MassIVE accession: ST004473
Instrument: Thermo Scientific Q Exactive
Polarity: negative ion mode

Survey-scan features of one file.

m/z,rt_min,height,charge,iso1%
159.086,3.25,3.0e5,-,-
192.067,3.25,2.7e5,-,-
844.566,3.29,4.6e5,-,-
330.919,3.37,2.1e5,-,-
117.056,3.39,3.1e5,-,-
198.954,3.40,2.4e5,-,-
116.973,3.41,6.3e5,-,-
96.922,3.42,6.7e5,-,-
200.932,3.42,2.1e5,-,-
134.047,3.48,2.8e5,-,-
130.087,3.48,8.9e5,-,-
118.970,3.49,2.1e5,-,-
116.072,3.49,5.7e5,-,-
119.017,3.51,2.4e5,-,-
179.038,3.51,2.9e5,-,-
86.000,3.55,1.4e6,-,-
106.041,3.56,3.0e5,-,-
145.051,3.59,2.0e5,-,-
94.981,3.61,2.3e5,-,-
87.045,3.64,3.5e5,-,-
122.033,3.65,2.1e5,-,-
219.176,3.66,2.9e5,1,17
418.326,3.67,5.8e5,-,-
158.124,3.67,2.1e5,-,-
327.233,3.70,2.6e5,1,26
282.252,3.72,3.2e5,-,-
279.233,3.73,1.2e6,1,20
186.104,3.73,2.2e5,-,-
98.949,3.74,1.0e6,-,-
100.946,3.74,3.1e5,-,-
281.249,3.75,1.7e6,-,-
135.045,3.75,7.8e5,-,-
269.249,3.75,4.3e5,1,23
396.349,3.75,2.5e5,-,-
319.241,3.75,5.0e5,1,21
339.200,3.76,5.7e5,1,23
393.278,3.77,1.4e6,1,24
78.919,3.77,1.1e6,-,-
311.169,3.77,9.8e5,-,-
126.905,3.77,3.7e5,-,-
80.917,3.78,1.4e6,-,-
253.218,3.78,7.1e5,-,-
297.153,3.78,5.1e5,-,-
130.066,3.78,2.6e5,-,-
116.929,3.79,2.2e5,-,-
265.148,3.79,3.9e5,-,-
291.210,3.79,3.5e5,1,21
325.185,3.83,8.7e5,-,-
255.197,3.83,4.5e5,-,-
323.091,3.83,3.0e5,-,-
372.304,3.83,2.9e5,1,27
118.001,3.83,2.2e5,-,-
769.503,3.84,2.6e5,1,40
248.080,3.85,5.4e5,-,-
241.218,3.85,5.9e5,1,18
116.004,3.85,3.4e5,-,-
227.202,3.86,9.8e5,1,16
161.009,3.86,8.3e5,1,5
117.019,3.87,1.5e6,1,5
248.998,3.89,1.4e6,-,-
223.997,3.90,5.5e5,-,-
297.244,3.91,2.6e5,-,-
208.986,3.92,2.2e5,-,-
245.067,3.93,3.1e5,-,-
199.170,3.94,8.6e5,-,-
146.025,3.94,3.7e5,-,-
269.213,3.94,4.6e5,1,19
253.085,3.95,3.8e5,-,-
277.130,3.95,3.7e5,-,-
287.612,3.95,2.4e5,-,-
293.176,3.95,8.6e5,1,21
329.153,3.95,3.6e5,-,-
172.041,3.97,3.4e5,-,-
289.130,3.97,7.5e5,-,-
171.139,3.97,7.4e5,1,12
217.108,3.97,5.5e5,-,-
299.078,3.98,3.1e5,-,-
241.181,3.99,2.5e5,-,-
177.041,3.99,4.5e5,-,-
299.259,3.99,2.8e5,-,-
179.035,4.00,3.9e5,-,-
201.041,4.00,3.0e5,-,-
148.040,4.01,6.1e5,-,-
512.269,4.01,5.3e5,1,36
189.041,4.01,4.4e5,-,-
271.228,4.01,3.1e5,-,-
496.274,4.01,2.7e5,-,-
333.092,4.02,3.6e5,-,-
297.099,4.02,3.3e5,-,-
555.274,4.02,3.2e5,-,-
193.051,4.02,2.4e5,-,-
289.093,4.02,2.1e5,-,-
255.088,4.02,1.5e6,1,13
507.273,4.02,1.1e6,1,28
259.082,4.02,6.9e5,-,-
311.127,4.02,4.6e5,-,-
163.077,4.02,4.1e5,-,-
149.061,4.02,4.0e5,-,-
285.098,4.02,3.7e5,-,-
331.140,4.02,3.3e5,-,-
381.193,4.02,2.3e5,-,-
311.223,4.02,2.1e5,-,-
211.061,4.02,2.0e5,-,-
299.187,4.03,1.7e6,1,16
143.108,4.03,1.7e6,1,11
123.045,4.03,9.1e5,-,-
241.012,4.03,6.7e5,-,-
273.098,4.03,6.1e5,-,-
229.072,4.03,5.7e5,-,-
359.172,4.03,5.3e5,-,-
243.088,4.03,5.0e5,-,-
199.061,4.03,4.1e5,-,-
287.187,4.03,4.0e5,-,-
275.150,4.03,3.9e5,-,-
327.146,4.03,3.4e5,-,-
345.156,4.03,2.8e5,-,-
167.071,4.03,2.5e5,-,-
158.127,4.03,2.3e5,-,-
329.197,4.03,2.3e5,-,-
325.130,4.03,2.2e5,-,-
227.056,4.03,2.2e5,-,-
311.114,4.03,2.1e5,-,-
227.166,4.03,1.7e6,1,13
167.035,4.03,1.4e6,-,-
271.119,4.03,1.4e6,1,14
202.091,4.03,1.3e6,-,-
265.075,4.03,1.2e6,-,-
227.093,4.03,1.1e6,1,14
253.145,4.03,9.2e5,1,14
197.082,4.03,8.4e5,-,-
241.108,4.03,8.0e5,-,-
255.124,4.03,7.7e5,-,-
239.129,4.03,7.7e5,-,-
301.130,4.03,7.3e5,-,-
185.046,4.03,7.0e5,-,-
269.103,4.03,6.5e5,-,-
287.114,4.03,6.4e5,-,-
335.163,4.03,6.1e5,-,-
229.145,4.03,6.0e5,-,-
285.171,4.03,5.9e5,-,-
738.508,4.03,5.7e5,-,-
113.061,4.03,5.5e5,-,-
313.166,4.03,4.9e5,-,-
343.177,4.03,4.8e5,-,-
313.203,4.03,4.8e5,-,-
283.119,4.03,4.7e5,-,-
283.192,4.03,4.5e5,-,-
379.153,4.03,4.5e5,-,-
299.114,4.03,4.3e5,-,-
141.056,4.03,4.2e5,-,-
287.150,4.03,4.2e5,-,-
341.197,4.03,4.1e5,-,-
159.103,4.03,4.1e5,-,-
243.160,4.03,4.1e5,-,-
317.125,4.03,4.0e5,-,-
275.114,4.03,3.9e5,-,-
183.066,4.03,3.7e5,-,-
341.161,4.03,3.6e5,-,-
357.192,4.03,3.6e5,-,-
303.109,4.03,3.6e5,-,-
313.131,4.03,3.4e5,-,-
271.083,4.03,3.4e5,-,-
395.148,4.03,3.2e5,-,-
325.202,4.03,3.0e5,-,-
381.133,4.03,3.0e5,-,-
265.085,4.03,3.0e5,-,-
311.151,4.03,3.0e5,-,-
327.182,4.03,2.9e5,-,-
339.086,4.03,2.9e5,-,-
285.207,4.03,2.8e5,-,-
155.071,4.03,2.8e5,-,-
183.103,4.03,2.8e5,-,-
864.532,4.03,2.7e5,1,49
253.108,4.03,2.7e5,-,-
343.213,4.03,2.7e5,-,-
159.030,4.03,2.6e5,-,-
369.169,4.03,2.6e5,-,-
315.109,4.03,2.6e5,-,-
329.125,4.03,2.5e5,-,-
343.140,4.03,2.5e5,-,-
790.543,4.03,2.5e5,-,-
153.056,4.03,2.4e5,-,-
325.167,4.03,2.4e5,-,-
355.177,4.03,2.4e5,-,-
289.122,4.03,2.3e5,-,-
371.208,4.03,2.3e5,-,-
767.543,4.03,2.3e5,-,-
205.035,4.03,2.3e5,-,-
321.148,4.03,2.2e5,-,-
367.117,4.03,2.2e5,-,-
365.137,4.03,2.2e5,-,-
373.187,4.03,2.1e5,-,-
349.179,4.03,2.1e5,-,-
369.193,4.03,2.1e5,-,-
351.158,4.03,2.0e5,-,-
111.045,4.03,2.0e5,-,-
127.040,4.04,1.3e6,-,-
145.087,4.04,1.2e6,-,-
87.009,4.04,1.1e6,-,-
255.160,4.04,1.1e6,1,14
245.103,4.04,9.5e5,1,13
143.071,4.04,9.3e5,-,-
283.155,4.04,9.0e5,1,19
299.150,4.04,8.4e5,1,16
187.061,4.04,7.5e5,-,-
285.135,4.04,6.9e5,-,-
369.301,4.04,6.9e5,1,28
271.155,4.04,6.2e5,-,-
211.134,4.04,6.1e5,-,-
269.176,4.04,6.1e5,-,-
241.031,4.04,5.5e5,-,-
239.093,4.04,5.4e5,-,-
153.092,4.04,5.2e5,-,-
297.171,4.04,5.0e5,-,-
199.098,4.04,4.7e5,-,-
229.181,4.04,4.5e5,-,-
125.061,4.04,4.5e5,-,-
295.096,4.04,4.1e5,-,-
269.140,4.04,4.1e5,-,-
329.161,4.04,4.1e5,-,-
325.106,4.04,3.9e5,-,-
173.082,4.04,3.7e5,-,-
271.192,4.04,3.5e5,-,-
309.111,4.04,3.5e5,-,-
281.140,4.04,3.4e5,-,-
90.019,4.04,3.3e5,-,-
357.229,4.04,3.2e5,-,-
301.166,4.04,3.1e5,-,-
357.156,4.04,3.1e5,-,-
337.107,4.04,3.1e5,-,-
291.137,4.04,2.9e5,-,-
127.077,4.04,2.8e5,-,-
152.996,4.04,2.8e5,-,-
225.113,4.04,2.8e5,-,-
238.068,4.04,2.7e5,-,-
197.118,4.04,2.3e5,-,-
313.239,4.04,2.3e5,-,-
301.202,4.04,2.3e5,-,-
299.127,4.04,2.3e5,-,-
311.187,4.04,2.3e5,-,-
355.213,4.04,2.2e5,-,-
83.050,4.04,2.2e5,-,-
321.111,4.04,2.2e5,-,-
317.161,4.04,2.1e5,-,-
211.038,4.04,2.1e5,-,-
349.142,4.04,2.0e5,-,-
175.061,4.04,2.0e5,-,-
199.134,4.04,1.5e6,1,13
231.088,4.04,1.4e6,-,-
257.140,4.04,1.4e6,1,15
227.129,4.04,1.1e6,1,17
185.118,4.04,1.0e6,-,-
185.082,4.04,9.8e5,-,-
233.103,4.04,7.8e5,-,-
201.113,4.04,6.8e5,-,-
277.122,4.04,6.2e5,-,-
315.146,4.04,6.1e5,-,-
249.127,4.04,6.1e5,-,-
297.135,4.04,5.5e5,-,-
169.051,4.04,4.6e5,-,-
99.045,4.04,4.3e5,-,-
169.087,4.04,4.2e5,-,-
131.071,4.04,3.9e5,-,-
136.077,4.04,3.8e5,-,-
217.072,4.04,3.7e5,-,-
293.117,4.04,3.6e5,-,-
383.317,4.04,3.5e5,-,-
319.132,4.04,3.2e5,-,-
225.077,4.04,3.1e5,-,-
411.348,4.04,2.9e5,-,-
331.177,4.04,2.8e5,-,-
245.140,4.04,2.6e5,-,-
267.124,4.04,2.6e5,-,-
892.608,4.04,2.3e5,1,67
371.172,4.04,2.1e5,-,-
840.577,4.05,1.6e6,1,53
762.509,4.05,9.8e5,1,47
864.577,4.05,9.5e5,1,62
868.608,4.05,8.0e5,1,53
203.093,4.05,6.4e5,-,-
101.024,4.05,6.3e5,-,-
279.101,4.05,6.3e5,-,-
335.127,4.05,5.7e5,-,-
293.080,4.05,5.5e5,-,-
766.540,4.05,4.6e5,-,-
307.096,4.05,4.6e5,-,-
315.182,4.05,3.8e5,-,-
251.069,4.05,3.2e5,-,-
351.122,4.05,3.0e5,-,-
267.064,4.05,3.0e5,-,-
211.098,4.05,2.7e5,-,-
307.132,4.05,2.5e5,-,-
143.035,4.05,2.5e5,-,-
281.080,4.05,2.5e5,-,-
335.109,4.05,2.2e5,-,-
840.533,4.05,1.7e6,1,52
201.077,4.05,5.8e5,-,-
171.066,4.05,3.8e5,-,-
844.566,4.06,1.1e6,1,51
97.066,4.06,7.3e5,-,-
334.252,4.06,7.3e5,-,-
333.111,4.06,6.8e5,-,-
218.104,4.06,3.7e5,-,-
868.563,4.06,3.5e5,-,-
739.512,4.06,2.7e5,-,-
336.249,4.06,2.6e5,-,-
147.066,4.06,2.2e5,-,-
816.576,4.06,6.2e5,1,51
269.080,4.06,3.4e5,-,-
203.056,4.06,2.7e5,-,-
159.066,4.07,7.8e5,-,-
794.529,4.07,4.5e5,-,-
820.566,4.07,2.3e5,-,-
313.100,4.07,6.2e5,-,-
315.097,4.08,2.2e5,-,-
71.014,4.09,1.2e6,-,-
145.014,4.09,4.4e5,-,-
121.041,4.10,2.3e5,-,-
792.533,4.10,1.2e6,1,49
426.186,4.10,2.8e5,-,-
795.532,4.11,2.1e5,1,39
134.895,4.12,1.3e6,-,-
136.892,4.13,3.9e5,-,-
106.041,4.15,4.9e5,-,-
181.062,4.15,2.5e5,-,-
208.935,4.20,2.3e5,-,-
224.008,4.31,2.1e5,-,-
106.041,4.33,2.7e5,-,-
141.017,4.37,1.1e6,1,5
332.059,4.42,2.2e5,-,-
330.919,4.56,2.8e5,-,-
106.041,4.63,2.9e5,-,-
171.103,5.02,1.1e6,1,11
106.041,5.05,3.5e5,-,-
106.041,5.37,3.0e5,-,-
514.285,5.62,2.8e5,1,33
885.550,5.78,2.6e5,-,-
100.946,5.78,2.0e5,-,-
127.017,5.89,2.9e5,-,-
106.041,5.97,3.7e5,-,-
106.041,6.09,3.8e5,-,-
544.491,6.14,2.2e5,-,-
98.949,6.20,5.9e5,-,-
587.995,6.24,2.2e5,-,-
519.987,6.28,2.3e5,-,-
206.040,6.29,3.6e5,-,-
481.323,6.30,3.3e5,-,-
514.994,6.34,2.9e5,-,-
802.671,6.36,2.5e5,-,-
482.654,6.37,2.3e5,-,-
838.506,6.37,2.0e5,-,-
835.343,6.42,2.4e5,-,-
640.999,6.42,2.3e5,-,-
327.486,6.48,9.4e5,-,-
410.652,6.49,2.4e5,-,-
803.337,6.49,2.1e5,-,-
658.667,6.53,2.4e5,-,-
623.996,6.53,2.4e5,-,-
730.003,6.53,2.2e5,1,52
767.336,6.53,2.0e5,-,-
551.994,6.54,4.8e5,-,-
783.007,6.54,3.8e5,-,-
353.988,6.54,6.5e5,-,-
697.330,6.55,3.1e5,-,-
464.321,6.55,2.4e5,-,-
428.320,6.56,4.6e5,-,-
782.341,6.57,2.3e5,-,-
768.002,6.57,2.0e5,-,-
838.007,6.58,6.7e5,-,-
496.328,6.58,2.2e5,-,-
359.979,6.58,2.2e5,-,-
515.993,6.58,8.1e5,-,-
499.657,6.58,7.8e5,-,-
427.654,6.58,5.2e5,-,-
550.663,6.58,2.7e5,-,-
413.981,6.58,2.2e5,-,-
800.674,6.58,2.1e5,-,-
836.010,6.59,4.6e5,-,-
660.663,6.59,2.4e5,-,-
462.324,6.60,2.4e5,-,-
127.017,6.61,3.5e5,-,-
568.996,6.61,2.2e5,-,-
515.327,6.61,3.2e5,-,-
513.996,6.63,3.0e5,-,-
518.655,6.63,2.1e5,-,-
500.988,6.63,4.0e5,-,-
786.335,6.63,2.0e5,-,-
693.336,6.64,3.8e5,-,-
641.664,6.64,2.7e5,-,-
804.002,6.64,2.0e5,-,-
291.210,6.64,2.2e5,-,-
490.490,6.65,7.5e5,-,-
358.980,6.65,7.4e5,-,-
553.325,6.65,3.6e5,-,-
492.487,6.65,3.6e5,-,-
487.494,6.65,3.3e5,-,-
443.991,6.65,3.1e5,-,-
659.332,6.65,2.8e5,-,-
481.989,6.65,2.9e5,-,-
766.004,6.65,2.5e5,-,-
